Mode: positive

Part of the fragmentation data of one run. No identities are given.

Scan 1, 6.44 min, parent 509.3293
507.2733 (34)  467.3479 (38)  451.2119 (28)  433.2264 (35)  424.8541 (31)  416.2417 (26)  405.1667 (29)  397.3650 (30)  396.8653 (26)  388.8964 (28)  371.2906 (25)  366.9738 (27)  348.4190 (25)  339.2854 (25)  336.8557 (28)  269.0444 (29)  195.0083 (100)  176.9960 (88)

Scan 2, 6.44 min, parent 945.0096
892.5960 (64)  861.6532 (62)  860.5903 (67)  846.0217 (64)  820.1733 (88)  802.7352 (62)  796.9828 (70)  793.1669 (64)  722.7198 (67)  658.0884 (67)  634.2767 (79)  507.2593 (70)  499.3877 (70)  487.2059 (67)  477.2939 (58)  393.2064 (100)  331.1273 (73)  158.9597 (73)

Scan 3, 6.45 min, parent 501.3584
501.3570 (100)  499.3877 (71)  459.2599 (34)  439.8700 (28)  417.3062 (35)  415.8398 (44)  399.8802 (26)  392.8907 (28)  387.0663 (40)  322.8657 (29)  310.2279 (28)  300.9013 (28)  244.2655 (34)  236.9709 (27)  231.1131 (34)  159.1178 (28)  135.0060 (28)  126.0934 (31)

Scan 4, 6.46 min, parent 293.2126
290.9052 (54)  269.9290 (53)  268.9073 (64)  260.9195 (100)  259.8951 (59)  253.9205 (56)  248.9471 (63)  227.1186 (52)  216.9242 (60)  203.9145 (63)  201.8904 (55)  200.9498 (57)  193.1475 (56)  168.9375 (52)  158.9321 (55)  145.0989 (56)  143.9743 (57)  107.0869 (55)

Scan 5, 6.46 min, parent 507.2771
507.2837 (45)  487.3025 (38)  487.1532 (37)  472.8087 (42)  465.3387 (51)  461.2780 (47)  427.8240 (42)  426.8654 (39)  419.0439 (47)  401.1706 (43)  372.7993 (47)  354.2644 (37)  342.4012 (42)  342.1103 (39)  313.2796 (46)  239.2526 (44)  195.0071 (100)  176.9948 (74)

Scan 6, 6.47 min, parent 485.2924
449.3917 (29)  446.4265 (35)  401.1746 (28)  381.1028 (42)  370.8881 (31)  365.1537 (30)  350.3273 (33)  314.2837 (59)  313.2805 (100)  294.9050 (28)  201.1276 (30)  173.0205 (28)  163.1497 (32)  162.9515 (31)  155.0123 (36)  149.1033 (28)  105.1128 (28)  98.9876 (30)

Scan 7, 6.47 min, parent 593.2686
593.2657 (100)  555.1011 (36)  546.8513 (38)  505.3203 (37)  499.1975 (42)  486.7667 (47)  476.8462 (35)  473.2719 (39)  466.7740 (34)  422.9109 (45)  349.1288 (46)  308.1288 (37)  301.1717 (49)  301.1461 (38)  299.1432 (54)  297.0335 (44)  184.0766 (36)  109.1023 (49)

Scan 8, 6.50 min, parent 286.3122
270.1194 (59)  254.9554 (54)  252.9289 (69)  244.9552 (55)  242.9283 (52)  241.9382 (49)  234.9340 (56)  233.8989 (67)  229.0995 (50)  226.9101 (100)  225.0748 (55)  216.9263 (54)  195.0829 (53)  193.9393 (49)  191.9076 (51)  170.0621 (48)  154.9431 (51)  145.1013 (55)

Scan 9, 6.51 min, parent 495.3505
495.3512 (100)  493.3242 (31)  457.3412 (24)  453.5231 (30)  451.3541 (26)  448.8772 (24)  442.8050 (24)  394.8181 (24)  391.0428 (27)  386.8353 (25)  356.9666 (29)  355.4229 (37)  318.1757 (29)  261.2219 (24)  137.1324 (24)  135.0013 (25)  131.0852 (25)  111.0441 (24)

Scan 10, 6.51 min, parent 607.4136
605.3090 (11)  550.8143 (11)  546.9258 (12)  525.2056 (12)  498.4986 (12)  496.8116 (12)  496.3512 (86)  495.3502 (100)  492.2266 (11)  451.3626 (20)  363.2584 (13)  337.2137 (12)  257.1081 (15)  229.1592 (13)  153.0661 (14)  140.1506 (14)  136.0532 (12)  135.0499 (11)

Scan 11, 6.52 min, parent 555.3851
497.3610 (7)  496.3526 (37)  495.3507 (100)  493.7864 (7)  490.8367 (7)  482.2153 (7)  470.3539 (7)  467.3332 (10)  465.2188 (9)  451.3627 (11)  411.2786 (7)  398.8541 (7)  365.1537 (7)  280.3044 (10)  247.1761 (8)  191.1391 (7)  131.0829 (8)  97.0645 (9)

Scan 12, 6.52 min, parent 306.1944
288.1588 (73)  286.1287 (68)  284.9415 (61)  282.9138 (71)  278.9532 (58)  273.0647 (59)  267.9128 (72)  265.1705 (62)  262.9294 (68)  256.1644 (84)  250.9073 (59)  228.1425 (72)  225.9055 (77)  225.1655 (100)  208.1365 (77)  175.0316 (63)  160.9254 (64)  148.0843 (63)

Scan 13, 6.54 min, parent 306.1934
304.2979 (47)  291.0715 (47)  269.9200 (48)  263.9178 (47)  260.9132 (100)  251.9044 (73)  240.7572 (47)  225.1564 (77)  205.9087 (48)  203.1791 (53)  198.9209 (48)  195.1802 (48)  190.9053 (49)  189.0448 (58)  181.1318 (48)  166.0349 (51)  134.0595 (59)  113.9677 (51)

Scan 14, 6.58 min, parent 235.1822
219.1488 (70)  213.0781 (57)  204.9417 (67)  201.9583 (81)  200.9442 (63)  173.9327 (100)  170.9638 (67)  162.9168 (67)  158.9311 (84)  156.8939 (66)  151.0072 (57)  137.0788 (81)  134.9412 (96)  122.9466 (68)  120.9510 (57)  117.9711 (60)  102.9450 (57)  97.9606 (68)

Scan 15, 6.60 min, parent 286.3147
277.0055 (43)  269.9297 (50)  234.9328 (100)  231.1373 (48)  216.9506 (39)  213.0548 (44)  213.0055 (42)  202.9323 (47)  198.9153 (47)  193.9005 (39)  170.0698 (65)  159.0325 (44)  155.0150 (40)  153.9192 (44)  136.9382 (41)  128.1443 (49)  110.9749 (45)  93.0687 (60)

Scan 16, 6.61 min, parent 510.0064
508.3684 (27)  498.7253 (12)  491.1234 (13)  474.0038 (15)  467.3455 (27)  466.2066 (12)  459.4846 (12)  443.8191 (14)  429.9962 (17)  411.3755 (12)  388.9009 (18)  340.2983 (19)  339.2916 (100)  321.2788 (12)  229.0441 (11)  155.0125 (22)  123.1232 (14)  104.1079 (20)

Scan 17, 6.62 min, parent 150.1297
150.1294 (19)  136.1088 (17)  135.1059 (100)  134.0981 (50)  122.0956 (4)  120.0825 (15)  107.0760 (3)  106.0631 (4)  103.0542 (3)

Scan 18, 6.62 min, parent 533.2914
533.2883 (35)  531.3625 (25)  495.3399 (30)  470.8332 (25)  459.2493 (25)  441.2411 (21)  433.2625 (18)  401.8446 (20)  385.9981 (21)  379.2879 (20)  367.7481 (22)  366.9585 (20)  345.1391 (22)  339.2905 (70)  301.1706 (18)  269.0405 (32)  195.0037 (100)  176.9940 (66)

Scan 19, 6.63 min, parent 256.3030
252.9795 (31)  241.9382 (40)  241.1155 (50)  236.9463 (33)  235.9365 (33)  234.9404 (100)  223.9327 (33)  216.9288 (71)  200.9188 (38)  188.9197 (32)  185.8983 (31)  176.8980 (35)  158.9346 (33)  157.9901 (37)  141.9422 (40)  140.9138 (32)  124.0236 (47)  101.9840 (31)

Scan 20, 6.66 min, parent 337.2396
330.9252 (60)  312.9135 (36)  309.1772 (30)  292.9090 (31)  278.9061 (100)  276.8962 (68)  263.1360 (33)  260.8956 (30)  258.8843 (45)  254.8760 (30)  250.9703 (29)  247.8775 (33)  230.9437 (31)  225.1643 (29)  218.8719 (31)  192.8891 (31)  183.1031 (31)  107.0849 (31)

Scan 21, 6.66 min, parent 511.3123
421.2114 (97)  415.2475 (39)  415.2191 (40)  413.2101 (35)  368.7869 (35)  352.8835 (39)  340.3002 (92)  339.2922 (59)  318.8825 (39)  303.1044 (49)  265.2516 (43)  249.1796 (53)  220.9378 (37)  198.9745 (100)  179.1844 (39)  123.1188 (34)  98.9856 (37)  95.0845 (45)

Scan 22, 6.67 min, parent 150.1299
150.1294 (12)  148.1152 (5)  136.1076 (17)  135.1058 (100)  134.0984 (54)  132.0806 (4)  120.0824 (21)  119.0727 (4)  106.0637 (11)  105.0599 (4)

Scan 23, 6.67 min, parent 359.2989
359.3007 (44)  284.8809 (32)  249.1867 (28)  223.2185 (26)  203.1821 (45)  177.1302 (34)  167.1060 (33)  163.1508 (50)  161.1349 (30)  151.1131 (47)  149.1335 (100)  141.0946 (28)  135.1188 (86)  121.1021 (39)  109.1042 (51)  107.0855 (32)  95.0871 (50)  93.0707 (28)

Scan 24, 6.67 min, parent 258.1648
256.3014 (70)  256.1994 (47)  253.1125 (45)  252.9565 (75)  251.1248 (50)  236.9482 (72)  234.9566 (85)  229.0784 (45)  218.9434 (86)  216.9326 (74)  206.9307 (57)  205.1383 (50)  204.9303 (100)  200.9279 (71)  185.9390 (46)  167.0442 (51)  143.0612 (57)  143.0398 (47)

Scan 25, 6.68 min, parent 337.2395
312.9173 (94)  297.9110 (54)  294.9009 (51)  280.9412 (79)  280.0945 (59)  276.8941 (94)  274.8962 (100)  269.3023 (56)  259.1481 (53)  258.8761 (48)  256.8987 (75)  250.0411 (56)  242.9391 (50)  217.9014 (49)  205.8658 (54)  179.9044 (51)  148.0843 (56)  133.8453 (52)

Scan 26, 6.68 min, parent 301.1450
273.1535 (59)  261.9364 (69)  254.9438 (93)  243.0912 (55)  240.1061 (51)  233.0109 (51)  230.9353 (100)  217.9396 (69)  214.8976 (54)  214.1747 (48)  212.9270 (63)  206.8951 (61)  204.8933 (52)  194.9149 (51)  190.9068 (62)  137.0532 (53)  136.0393 (57)  97.9902 (65)

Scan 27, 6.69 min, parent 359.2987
359.3039 (29)  320.9059 (33)  316.9238 (31)  290.9064 (34)  270.9083 (30)  249.1890 (29)  231.1716 (41)  209.1605 (48)  203.1876 (34)  177.1314 (32)  173.1351 (43)  151.1100 (44)  150.1346 (33)  149.1351 (38)  132.0943 (28)  121.1020 (39)  107.0880 (100)  95.0869 (31)

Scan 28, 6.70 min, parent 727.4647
727.4697 (100)  725.5315 (14)  724.2830 (19)  678.1812 (12)  667.1954 (11)  663.0654 (15)  610.1415 (11)  584.7985 (11)  522.8639 (12)  515.8792 (14)  433.1548 (12)  323.1579 (11)  274.1148 (15)  259.1545 (17)  241.1403 (13)  239.1110 (13)  145.0342 (14)  133.0912 (13)

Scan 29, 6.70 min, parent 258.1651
254.9538 (72)  254.1204 (55)  252.9559 (85)  239.1326 (52)  236.9491 (97)  234.9423 (94)  223.9327 (53)  222.9945 (61)  218.9392 (97)  217.0092 (56)  216.9271 (96)  209.9579 (65)  200.9284 (100)  192.8986 (52)  183.9389 (56)  175.9359 (69)  134.9412 (56)  107.0890 (52)

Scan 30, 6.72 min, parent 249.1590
241.2021 (52)  231.9398 (52)  202.9664 (67)  189.0510 (61)  175.1501 (62)  163.1532 (68)  163.0912 (52)  163.0735 (52)  149.1373 (51)  147.0448 (53)  147.0062 (51)  136.0439 (51)  123.1188 (64)  122.1161 (55)  119.0904 (52)  110.0376 (52)  109.1022 (61)  107.0902 (100)

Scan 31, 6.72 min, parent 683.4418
683.4380 (100)  638.4071 (16)  637.4119 (24)  635.8264 (19)  558.1390 (16)  554.2012 (15)  475.3307 (19)  440.0036 (16)  439.3116 (27)  402.6988 (15)  366.9204 (14)  359.3011 (36)  347.6987 (15)  311.1084 (14)  307.1056 (16)  293.1654 (14)  285.1230 (16)  239.1387 (20)

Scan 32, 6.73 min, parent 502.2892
476.3291 (11)  458.2525 (7)  453.2927 (9)  452.2815 (19)  451.2801 (100)  445.3213 (7)  435.2991 (11)  434.2724 (26)  433.2649 (90)  416.2604 (17)  415.2552 (92)  398.2672 (13)  397.2432 (28)  306.2029 (7)  293.1724 (7)  277.1887 (11)  223.0401 (7)  191.1793 (10)

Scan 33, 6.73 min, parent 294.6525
261.9139 (57)  253.1125 (94)  249.1953 (62)  235.1057 (75)  217.1441 (54)  214.0611 (53)  203.0715 (56)  198.1750 (55)  195.1440 (59)  166.0785 (61)  163.1548 (52)  161.0189 (60)  149.1364 (75)  147.1172 (100)  135.1174 (55)  133.1026 (83)  116.0036 (55)  109.1023 (70)

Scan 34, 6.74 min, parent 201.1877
195.0078 (40)  184.1171 (30)  177.9797 (33)  176.9838 (59)  175.9860 (39)  174.9881 (34)  168.9722 (33)  158.9714 (97)  146.9748 (35)  141.9606 (30)  140.9606 (100)  138.9624 (66)  133.1004 (45)  124.9496 (28)  123.9505 (40)  122.9498 (70)  101.9478 (28)  95.0923 (29)

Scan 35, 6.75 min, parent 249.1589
235.1048 (100)  208.1336 (66)  198.1105 (71)  175.1460 (74)  171.0871 (69)  161.0946 (76)  160.1261 (68)  153.0759 (71)  135.1219 (66)  135.0846 (81)  125.0475 (66)  123.0459 (71)  121.1019 (99)  111.0126 (71)  109.1003 (72)  107.0872 (76)  95.0879 (77)  93.0690 (67)

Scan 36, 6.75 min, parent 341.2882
332.1747 (23)  293.1611 (38)  276.1602 (43)  275.1550 (100)  269.3066 (34)  261.1286 (23)  257.1464 (68)  239.1352 (84)  207.1270 (24)  171.1200 (23)  163.1446 (24)  162.1421 (26)  161.1335 (22)  149.0960 (39)  147.1189 (43)  109.1062 (38)  97.0645 (26)  95.0871 (43)

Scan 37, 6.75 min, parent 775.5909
772.4924 (9)  646.9197 (11)  621.2475 (10)  599.8667 (12)  565.2801 (9)  547.3680 (8)  546.2325 (11)  545.7722 (8)  465.3562 (9)  456.7711 (11)  401.2992 (8)  401.0710 (8)  400.2915 (33)  399.2892 (100)  359.2941 (10)  301.1444 (13)  245.2213 (8)  153.0562 (8)

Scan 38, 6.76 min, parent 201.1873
195.0078 (17)  176.9827 (100)  168.9642 (27)  166.9465 (18)  159.9725 (16)  158.9723 (45)  150.9549 (22)  144.9647 (17)  140.9607 (39)  136.9787 (15)  122.9478 (40)  120.9553 (26)  116.9314 (17)  115.0154 (19)  113.9677 (14)  109.0981 (15)  107.9247 (19)  101.9478 (17)

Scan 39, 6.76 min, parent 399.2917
359.2979 (28)  356.8967 (26)  324.2808 (33)  323.2794 (30)  275.1565 (29)  215.1846 (30)  195.1390 (26)  189.1668 (37)  187.1486 (39)  175.1474 (32)  167.1119 (25)  163.1475 (36)  157.1000 (29)  149.1339 (52)  147.1160 (28)  135.1190 (100)  121.1028 (31)  109.1014 (39)

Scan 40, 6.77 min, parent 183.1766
178.9075 (38)  176.9878 (36)  175.9702 (38)  172.9655 (43)  168.0747 (37)  158.9715 (45)  155.0670 (49)  154.9604 (37)  150.9648 (38)  135.9464 (46)  126.1247 (35)  122.9775 (38)  122.9524 (41)  121.9578 (35)  116.9745 (43)  116.9358 (38)  115.9678 (100)  100.9396 (38)

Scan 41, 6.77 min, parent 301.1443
293.1563 (100)  277.0949 (49)  275.1569 (50)  257.1479 (56)  248.9440 (56)  239.1356 (47)  236.8667 (59)  230.9376 (53)  216.9212 (59)  212.9154 (72)  192.9567 (54)  192.1558 (63)  183.9362 (63)  182.1268 (50)  164.9672 (47)  147.0592 (55)  136.9319 (94)  110.1107 (50)

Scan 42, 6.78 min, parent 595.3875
595.3882 (100)  555.0261 (9)  552.2445 (9)  534.6845 (11)  526.3282 (9)  526.2870 (9)  525.8717 (12)  509.2918 (10)  486.3102 (11)  482.3857 (19)  475.1962 (9)  470.2737 (11)  451.2717 (9)  425.8381 (9)  416.9078 (10)  416.2596 (10)  394.2371 (9)  301.1465 (10)

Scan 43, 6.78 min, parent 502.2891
500.3783 (26)  500.3436 (26)  499.3847 (47)  453.8325 (28)  451.2731 (93)  451.2035 (23)  435.2740 (25)  433.2679 (100)  433.1921 (34)  418.0789 (29)  415.2583 (57)  397.2451 (25)  384.8651 (28)  361.3606 (24)  356.7147 (27)  344.1268 (23)  302.8861 (23)  158.9698 (25)

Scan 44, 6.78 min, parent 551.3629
551.3616 (100)  503.3359 (6)  464.9141 (6)  461.8724 (8)  461.2708 (6)  461.0131 (6)  451.4952 (6)  450.9330 (6)  442.4952 (6)  394.8577 (6)  348.8463 (7)  301.8825 (6)  258.1815 (8)  257.1713 (11)  213.0810 (6)  181.1130 (6)  180.0994 (6)  135.0591 (6)

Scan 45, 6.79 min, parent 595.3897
595.3881 (100)  562.7184 (10)  535.2691 (9)  461.1584 (11)  445.8170 (10)  439.9117 (9)  439.0398 (10)  427.2973 (11)  395.8826 (12)  393.0565 (10)  390.8500 (9)  332.8860 (10)  324.8846 (9)  319.2380 (9)  193.0839 (10)  192.1061 (12)  140.1412 (11)  104.1113 (12)

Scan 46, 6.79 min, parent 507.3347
507.3336 (100)  467.3676 (9)  461.2661 (11)  432.8815 (14)  422.8127 (10)  416.8469 (10)  400.7881 (11)  370.8883 (9)  360.8009 (10)  342.3017 (12)  311.0978 (12)  307.8838 (9)  302.8896 (14)  220.9437 (14)  212.9154 (11)  171.0679 (9)  137.0602 (9)  127.1437 (12)

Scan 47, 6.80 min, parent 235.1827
213.9243 (45)  201.0486 (43)  200.9160 (46)  198.9321 (48)  194.9189 (52)  183.9038 (55)  182.9357 (46)  181.0434 (48)  162.9236 (57)  159.9536 (57)  157.9126 (52)  146.9145 (49)  138.9539 (43)  134.9828 (65)  134.9452 (100)  123.0724 (68)  112.9269 (43)  86.0954 (46)

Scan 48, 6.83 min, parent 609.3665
609.3658 (100)  607.4065 (9)  606.9112 (11)  606.3769 (13)  513.7479 (10)  505.1995 (12)  504.7433 (13)  502.8003 (10)  494.2598 (11)  467.2686 (11)  458.0480 (18)  371.1641 (9)  337.1114 (12)  330.2298 (9)  323.1471 (10)  313.2146 (11)  307.2207 (9)  221.0887 (12)

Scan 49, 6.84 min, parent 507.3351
507.3364 (100)  488.2607 (11)  479.8757 (15)  469.8275 (13)  465.3390 (11)  427.8405 (11)  427.3467 (11)  426.3475 (11)  424.8531 (11)  416.9850 (12)  412.0983 (12)  411.1616 (11)  396.8256 (12)  388.8995 (15)  353.2014 (11)  327.0045 (12)  208.0016 (11)  141.1443 (14)

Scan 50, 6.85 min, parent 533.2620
511.9361 (46)  501.8011 (56)  496.3415 (64)  459.2310 (100)  442.8176 (55)  436.9988 (51)  428.7631 (46)  422.8658 (46)  399.0011 (58)  368.9054 (59)  360.8614 (47)  305.2216 (44)  240.9209 (50)  219.9686 (61)  210.9713 (77)  154.9456 (54)  145.0845 (43)  136.9332 (44)

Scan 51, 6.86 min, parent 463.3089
463.3063 (100)  449.2694 (9)  419.2554 (23)  414.8582 (9)  410.1251 (8)  389.2699 (9)  379.2092 (9)  378.3648 (9)  363.9757 (9)  338.9080 (8)  299.0572 (8)  298.9367 (8)  283.2677 (10)  199.0921 (9)  167.0828 (11)  165.0874 (8)  149.1348 (8)  148.1231 (11)

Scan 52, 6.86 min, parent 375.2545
375.2552 (78)  357.2874 (33)  312.9150 (64)  276.8902 (72)  258.8857 (33)  211.1484 (47)  201.1627 (56)  175.1489 (58)  163.1528 (39)  161.1310 (100)  160.1211 (39)  159.1185 (56)  153.0932 (35)  147.1183 (63)  135.1178 (89)  123.1188 (41)  119.0888 (49)  109.1023 (76)

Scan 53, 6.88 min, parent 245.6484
229.1959 (35)  225.1343 (100)  224.8419 (32)  211.1419 (28)  207.1255 (90)  206.1111 (31)  198.9377 (32)  197.1006 (28)  194.9050 (32)  187.1059 (34)  184.1171 (30)  175.1560 (48)  170.1088 (27)  165.0951 (34)  163.1141 (28)  135.1193 (33)  120.0880 (27)  114.9237 (28)

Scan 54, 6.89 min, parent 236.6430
234.9318 (49)  223.9476 (46)  207.9585 (54)  203.1138 (48)  201.9477 (55)  200.9470 (60)  200.1100 (51)  198.1189 (51)  190.0566 (49)  179.9659 (48)  177.9000 (47)  172.0820 (55)  170.1062 (51)  170.0154 (55)  155.9207 (100)  141.0308 (60)  134.9435 (56)  117.0735 (48)

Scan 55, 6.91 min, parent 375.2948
339.2708 (32)  330.9159 (41)  312.9153 (33)  297.2153 (28)  282.1567 (27)  276.8965 (44)  258.8846 (45)  251.0491 (36)  241.1959 (35)  230.1973 (26)  217.1646 (28)  197.0140 (29)  162.1472 (35)  147.1167 (62)  145.1061 (28)  135.1152 (38)  109.1017 (32)  105.0720 (100)

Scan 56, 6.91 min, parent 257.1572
252.9503 (68)  239.9426 (48)  237.1547 (38)  236.9514 (100)  234.9429 (44)  222.9450 (39)  218.9378 (68)  216.9318 (48)  204.9332 (43)  200.9292 (89)  198.9282 (45)  195.0690 (41)  195.0245 (39)  183.9416 (39)  158.9279 (85)  140.9174 (57)  131.0875 (39)  129.0380 (39)

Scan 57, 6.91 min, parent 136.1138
136.1144 (63)  134.0992 (22)  133.9812 (21)  133.0912 (20)  124.9718 (19)  124.9273 (18)  123.0018 (12)  122.0932 (22)  121.0898 (100)  120.0803 (25)  118.9393 (26)  118.0662 (19)  117.9365 (15)  106.9613 (24)  106.0802 (18)  101.9599 (13)  97.9646 (16)  88.9514 (18)

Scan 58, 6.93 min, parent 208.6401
203.0582 (45)  199.0689 (51)  195.0713 (64)  189.0478 (29)  185.0495 (64)  181.0561 (100)  179.0779 (24)  175.0243 (43)  171.0341 (35)  167.0400 (43)  157.0203 (53)  153.0206 (33)  125.9898 (24)  124.9890 (32)  123.1179 (23)  119.0185 (36)  110.9755 (54)  109.1012 (22)

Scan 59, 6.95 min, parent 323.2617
321.2186 (39)  211.1159 (20)  177.1648 (29)  163.1507 (23)  149.1338 (26)  141.1396 (20)  137.1352 (28)  136.1191 (19)  135.1205 (48)  125.1328 (31)  125.0962 (24)  121.1025 (100)  111.0804 (56)  109.1018 (43)  107.0869 (55)  98.0710 (18)  97.1035 (26)  95.0869 (43)

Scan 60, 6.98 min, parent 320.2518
255.1312 (57)  251.1343 (30)  247.2442 (44)  241.1186 (54)  236.9586 (30)  234.9030 (52)  223.2096 (29)  165.1002 (30)  163.1514 (50)  152.9553 (34)  149.1339 (100)  139.1148 (64)  137.1348 (30)  115.0785 (38)  111.0802 (32)  107.0869 (93)  95.0845 (33)  91.0528 (31)

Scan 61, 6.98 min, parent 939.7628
847.1915 (3)  758.2325 (4)  643.6336 (3)  642.4376 (4)  641.4940 (13)  640.4958 (35)  639.4938 (100)  637.1469 (3)  357.2342 (3)  345.2458 (3)  339.2282 (3)

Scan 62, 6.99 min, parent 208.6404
202.9437 (34)  199.0683 (100)  195.9205 (41)  195.0697 (80)  193.9476 (46)  185.0546 (40)  171.0323 (69)  168.1521 (38)  167.0394 (43)  165.0439 (37)  157.0174 (35)  156.9413 (33)  153.0244 (36)  139.0103 (46)  136.0091 (36)  129.0900 (40)  110.9743 (76)  105.0027 (34)

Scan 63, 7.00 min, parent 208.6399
201.9469 (44)  199.0677 (100)  189.0428 (45)  186.9650 (77)  185.9607 (51)  178.9181 (41)  176.9821 (63)  174.9579 (50)  167.0378 (77)  158.9748 (55)  147.0810 (45)  146.9989 (40)  139.0054 (40)  133.0958 (40)  125.9839 (77)  122.9510 (41)  121.1054 (43)  98.9777 (48)

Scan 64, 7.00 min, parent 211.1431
209.0908 (44)  199.0633 (95)  195.0750 (71)  187.0478 (31)  181.0542 (32)  176.9843 (46)  171.0365 (100)  170.9626 (38)  168.9505 (50)  166.9516 (41)  143.9505 (33)  140.9675 (31)  133.9803 (34)  126.0398 (30)  125.9370 (33)  109.1023 (31)  97.0135 (33)  91.0661 (33)

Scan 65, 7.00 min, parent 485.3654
485.3647 (100)  429.3073 (21)  423.1769 (22)  406.9714 (21)  404.9984 (23)  396.8573 (23)  386.1819 (21)  365.3591 (26)  359.8715 (22)  346.2566 (20)  340.2245 (25)  340.0373 (23)  339.2304 (39)  330.9137 (21)  321.2820 (36)  312.9118 (20)  149.1446 (22)  123.0415 (24)

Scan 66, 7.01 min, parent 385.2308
378.9108 (46)  349.3743 (37)  342.2468 (36)  339.2328 (48)  335.8738 (34)  327.2154 (34)  321.2167 (100)  314.9534 (37)  313.3414 (33)  307.1963 (31)  300.9255 (34)  290.8940 (42)  279.1560 (39)  254.8696 (39)  232.9320 (30)  219.0997 (35)  202.1082 (31)  136.9391 (33)

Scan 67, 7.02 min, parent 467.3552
467.3516 (100)  417.1558 (13)  410.2057 (13)  406.8750 (17)  400.8526 (13)  389.8788 (13)  370.8842 (26)  359.9395 (13)  339.8942 (15)  335.0500 (16)  320.9008 (14)  292.8977 (13)  262.9262 (12)  238.9664 (14)  230.9255 (14)  181.0247 (13)  176.1497 (14)  165.0870 (12)

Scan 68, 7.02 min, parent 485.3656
485.3705 (100)  460.0223 (17)  441.1607 (19)  403.0024 (16)  397.8134 (18)  386.8354 (18)  380.8180 (25)  365.8119 (20)  323.0685 (21)  321.2833 (35)  312.9140 (14)  302.8896 (15)  203.1876 (15)  188.0154 (15)  187.0370 (15)  165.1232 (23)  155.0100 (16)  107.9723 (14)

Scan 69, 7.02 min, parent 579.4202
514.7001 (7)  507.3086 (9)  492.3944 (8)  485.3846 (7)  485.3517 (7)  474.8232 (7)  470.3583 (7)  468.3519 (49)  467.3544 (100)  454.2057 (8)  430.2067 (7)  420.8404 (8)  384.8373 (7)  382.8726 (7)  310.8417 (10)  233.1143 (8)  142.9389 (10)  135.0544 (21)

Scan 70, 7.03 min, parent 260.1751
256.9582 (48)  255.9530 (33)  252.9447 (30)  239.1326 (31)  236.9456 (100)  234.9443 (46)  228.9549 (30)  216.9389 (28)  202.9125 (30)  200.9251 (51)  198.9278 (28)  190.1389 (31)  180.9524 (34)  171.9202 (34)  165.0937 (32)  165.0414 (31)  157.0984 (38)  155.9207 (34)

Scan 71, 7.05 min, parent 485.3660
485.3627 (100)  483.3832 (31)  444.3534 (34)  443.3538 (44)  431.8883 (33)  412.2721 (38)  410.8549 (36)  395.3522 (35)  357.2787 (31)  355.2690 (30)  347.2498 (41)  344.3188 (32)  336.8885 (48)  321.2039 (31)  250.9388 (30)  241.8485 (43)  221.2012 (30)  123.9438 (36)

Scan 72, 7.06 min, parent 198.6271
195.0773 (16)  189.0866 (16)  182.1886 (18)  176.9803 (100)  174.9736 (57)  173.0624 (17)  170.0783 (16)  164.9647 (17)  158.9716 (62)  157.9701 (19)  156.9611 (70)  153.0292 (17)  143.1374 (16)  140.9612 (41)  138.9541 (29)  125.9393 (17)  124.0347 (16)  120.9532 (16)

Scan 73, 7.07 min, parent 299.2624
287.1226 (50)  242.0373 (58)  239.9365 (57)  236.1628 (55)  230.9346 (99)  223.8850 (51)  219.9243 (52)  218.8984 (50)  213.9214 (48)  212.9241 (49)  200.9103 (59)  174.1034 (49)  163.9616 (58)  158.9298 (100)  157.0285 (53)  149.1349 (48)  146.9386 (48)  107.0890 (66)

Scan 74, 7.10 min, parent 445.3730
443.3370 (10)  374.2263 (9)  358.3705 (9)  352.8723 (10)  312.8519 (11)  298.9436 (10)  288.9161 (9)  251.2447 (9)  248.2035 (10)  229.1447 (9)  219.2136 (10)  166.0981 (21)  165.0923 (100)  138.0966 (10)  137.0998 (8)  121.0999 (10)  107.9702 (10)  95.0865 (9)
